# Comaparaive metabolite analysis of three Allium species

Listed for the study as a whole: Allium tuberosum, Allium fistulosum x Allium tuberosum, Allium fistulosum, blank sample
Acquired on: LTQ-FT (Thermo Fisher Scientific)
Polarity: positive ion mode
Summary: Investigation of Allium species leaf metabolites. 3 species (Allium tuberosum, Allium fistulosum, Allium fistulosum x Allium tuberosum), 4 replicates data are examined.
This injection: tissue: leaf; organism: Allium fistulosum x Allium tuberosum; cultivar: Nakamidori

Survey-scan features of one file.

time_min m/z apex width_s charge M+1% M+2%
0.18 311.996 2.1e5 12 - - -
0.28 309.998 1.0e6 13 1 12 -
0.28 308.001 1.0e6 16 - - -
0.28 235.181 5.2e5 6 - - -
0.28 265.954 1.3e5 17 - - -
0.40 309.999 5.3e5 9 - - -
0.40 308.003 4.2e5 11 1 26 -
0.54 235.181 3.7e5 13 1 13 -
0.57 309.998 5.3e5 19 - - -
0.59 311.995 2.0e5 18 1 12 -
0.69 308.002 5.1e5 6 - - -
0.76 810.429 1.1e6 6 2 94 -
0.79 235.181 3.6e5 12 1 13 -
0.81 308.001 6.5e5 10 - - -
0.84 309.998 6.6e5 4 1 11 38
0.84 609.272 4.2e5 34 1 31 -
0.86 235.181 3.8e5 14 1 13 -
1.03 308.001 5.4e5 28 - - -
1.08 309.999 4.9e5 15 - - -
1.08 308.002 4.5e5 10 - - -
1.08 311.996 1.7e5 12 - - -
1.15 235.181 2.5e5 6 - - -
1.32 309.998 5.5e5 26 1 12 -
1.32 235.181 3.4e5 13 1 14 -
1.37 235.181 3.3e5 4 1 14 -
1.47 309.999 5.2e5 12 - - -
1.54 235.181 3.3e5 14 - - -
1.56 308.001 6.0e5 16 - - -
1.66 309.999 5.5e5 12 1 11 -
1.85 235.181 5.2e5 25 - - -
1.88 308.001 7.4e5 22 - - -
1.88 311.995 2.6e5 12 - - -
1.95 810.919 2.2e6 16 - - -
1.95 308.002 9.9e5 7 1 12 99
1.95 609.272 7.0e5 13 - - -
1.95 376.039 1.2e5 9 - - -
1.97 311.995 3.7e5 13 1 9 11
2.00 235.181 4.2e5 20 1 18 -
2.17 308.002 4.7e5 6 - - -
2.26 308.001 5.0e5 25 - - -
2.31 309.998 6.4e5 32 1 14 39
2.31 308.002 6.0e5 7 - - -
2.31 609.272 4.4e5 41 1 32 -
2.61 235.181 4.3e5 10 - - -
2.75 308.001 6.2e5 18 1 11 -
2.83 309.998 5.3e5 16 - - -
2.92 308.001 4.7e5 9 - - -
3.04 235.181 2.8e5 9 - - -
3.07 308.001 6.3e5 23 - - -
3.09 609.272 4.2e5 34 1 30 -
3.12 308.002 4.9e5 6 - - -
3.12 235.181 3.8e5 12 1 13 -
3.31 235.181 3.5e5 30 1 15 -
3.34 308.002 4.3e5 15 - - -
3.39 309.999 4.7e5 13 - - -
3.73 308.001 1.0e6 18 1 7 93
3.73 235.181 5.0e5 38 1 9 -
3.73 311.995 3.4e5 31 1 16 14
3.73 810.380 2.5e5 26 2 91 -
3.73 611.289 1.9e5 189 1 19 -
3.78 308.002 4.6e5 7 1 14 9
3.93 309.998 5.2e5 16 1 13 47
3.93 308.001 5.2e5 14 - - -
4.09 309.998 4.5e5 9 - - -
4.29 311.996 1.7e5 8 - - -
4.36 308.001 7.5e5 30 1 11 89
4.36 235.181 3.7e5 12 1 13 -
4.44 309.998 5.3e5 15 - - -
4.46 609.272 3.6e5 8 - - -
4.56 308.001 4.8e5 14 - - -
4.56 311.995 1.9e5 17 - - -
4.59 235.181 2.4e5 6 - - -
4.71 235.181 3.7e5 30 - - -
4.76 308.001 5.0e5 9 1 12 93
4.89 308.001 6.1e5 10 1 12 91
4.89 609.272 4.3e5 17 1 27 -
4.91 235.181 3.8e5 12 1 14 -
5.19 308.002 4.4e5 6 - - -
5.19 311.996 1.6e5 7 1 14 -
5.26 309.999 5.7e5 12 1 14 1
5.44 309.998 6.1e5 26 1 12 25
5.44 308.001 5.9e5 18 - - -
5.44 235.181 3.9e5 30 - - -
5.44 610.276 1.4e5 30 1 7 -
5.56 309.999 4.4e5 12 - - -
5.89 308.002 4.7e5 9 1 17 -
5.92 235.181 3.1e5 9 1 18 -
5.94 308.001 7.0e5 11 1 11 103
5.94 609.272 5.4e5 50 - - -
5.94 311.995 2.5e5 42 1 11 -
5.97 235.181 4.2e5 9 1 13 -
6.09 308.002 4.3e5 8 1 13 107
6.12 235.181 5.4e5 9 - - -
6.14 609.288 1.8e6 6 - - -
6.14 376.041 9.1e5 8 - - -
6.14 810.934 8.6e5 8 - - -
6.14 609.298 2.6e5 5 - - -
6.28 325.113 5.5e5 7 - - -
6.28 315.128 2.6e5 9 - - -
6.48 458.186 1.0e6 9 1 19 -
6.48 800.301 3.6e5 7 1 26 -
6.48 231.134 1.5e5 5 - - -
6.48 476.196 1.2e5 7 - - -
6.51 1142.415 2.2e5 7 1 46 -
6.54 685.239 3.4e5 11 1 32 -
6.54 1027.354 2.7e5 11 1 40 -
6.54 325.113 2.6e5 9 - - -
6.54 1369.467 1.3e5 7 1 62 -
6.57 1054.314 2.1e5 11 2 79 -
6.57 1225.372 1.4e5 9 - - -
6.60 712.199 3.3e5 11 2 48 -
6.60 360.150 3.0e5 14 1 12 -
6.60 702.266 2.8e5 14 1 26 -
6.60 883.257 2.6e5 11 2 67 -
6.60 541.141 2.2e5 7 2 37 -
6.60 738.151 1.8e5 11 1 24 -
6.60 381.079 1.7e5 19 - - -
6.60 723.195 1.3e5 16 - - -
6.60 504.192 1.2e5 9 - - -
6.69 235.180 1.5e5 10 1 12 -
6.75 376.038 2.8e5 26 1 13 8
6.77 609.280 6.3e5 19 - - -
6.80 810.415 2.0e5 20 2 83 -
6.85 235.180 1.5e5 26 - - -
6.92 355.099 1.7e6 6 - - -
6.92 178.053 1.1e6 7 1 7 -
6.92 382.110 9.0e5 4 - - -
6.92 205.061 4.1e5 6 - - -
6.92 178.054 1.7e5 7 - - -
6.92 664.115 1.7e5 9 - - -
6.92 207.060 1.5e5 5 - - -
6.92 516.137 1.5e5 7 - - -
6.94 205.064 3.1e6 5 - - -
6.94 205.066 4.4e5 5 - - -
6.94 822.232 1.2e5 6 - - -
6.96 416.158 3.0e5 6 - - -
7.57 235.180 1.5e5 13 - - -
7.74 438.980 3.7e5 29 1 13 -
7.74 647.075 2.7e5 33 - - -
7.77 437.973 2.7e5 31 - - -
7.77 631.008 1.6e5 25 1 18 -
8.17 235.181 1.2e5 6 1 18 -
8.31 235.180 1.3e5 12 - - -
8.44 235.180 1.2e5 8 - - -
8.52 235.180 1.4e5 22 - - -
10.23 205.061 2.1e5 5 - - -
10.23 205.063 1.9e5 5 - - -
10.26 205.064 2.1e6 5 - - -
10.44 235.180 1.2e5 11 - - -
10.47 438.980 3.4e5 13 1 11 -
10.47 437.973 2.5e5 13 - - -
10.47 631.008 1.9e5 11 1 17 -
11.47 548.204 4.8e5 9 2 39 -
11.47 444.156 2.7e5 8 2 40 -
11.47 340.109 2.3e5 11 2 26 -
11.47 470.108 1.5e5 11 - - -
11.51 209.102 1.2e5 11 - - -
12.38 173.128 2.9e5 12 - - -
12.41 182.081 1.4e5 9 - - -
12.43 268.104 4.7e5 7 - - -
12.56 649.217 1.7e5 8 - - -
12.78 173.128 3.9e5 7 1 7 -
12.84 173.129 3.2e5 7 1 9 -
13.10 781.260 2.1e5 8 1 34 -
13.26 235.180 1.3e5 28 - - -
13.57 206.048 1.3e5 17 - - -
13.66 235.180 1.3e5 18 - - -
13.69 282.154 1.9e5 7 1 10 -
13.72 282.155 1.6e5 9 1 11 -
13.78 206.048 1.3e5 9 - - -
14.03 396.089 2.4e5 12 1 17 11
14.06 235.180 1.3e5 29 - - -
14.17 235.180 1.3e5 20 - - -
14.68 235.181 1.3e5 10 - - -
14.80 609.280 6.5e5 519 - - -
14.80 166.086 1.7e5 7 - - -
14.85 166.086 4.1e5 5 1 11 -
14.88 207.113 8.6e5 8 1 9 -
14.91 166.086 4.2e5 7 1 11 -
14.93 207.113 4.1e5 5 - - -
15.08 235.180 1.4e5 53 - - -
15.24 354.078 2.1e6 11 1 11 1
15.24 632.215 1.7e5 8 1 25 -
15.32 235.181 1.3e5 9 - - -
15.39 654.199 1.6e5 7 1 23 -
15.42 354.078 3.2e6 7 1 1 9
15.42 355.082 3.4e5 10 1 8 11
15.42 707.150 1.7e5 6 - - -
15.42 235.180 1.6e5 29 - - -
15.42 645.119 1.2e5 9 1 31 -
15.54 444.092 3.2e5 13 1 13 14
15.71 773.213 5.9e6 16 1 36 10
15.71 800.175 4.9e5 16 2 75 -
15.71 235.181 2.5e5 14 - - -
15.71 1186.280 2.2e5 12 2 106 -
15.77 919.252 1.4e5 9 1 39 15
15.80 873.204 1.5e5 14 2 82 -
15.83 919.274 9.1e5 13 1 45 15
15.83 434.584 1.8e5 18 2 44 -
15.86 554.112 1.4e5 20 1 26 14
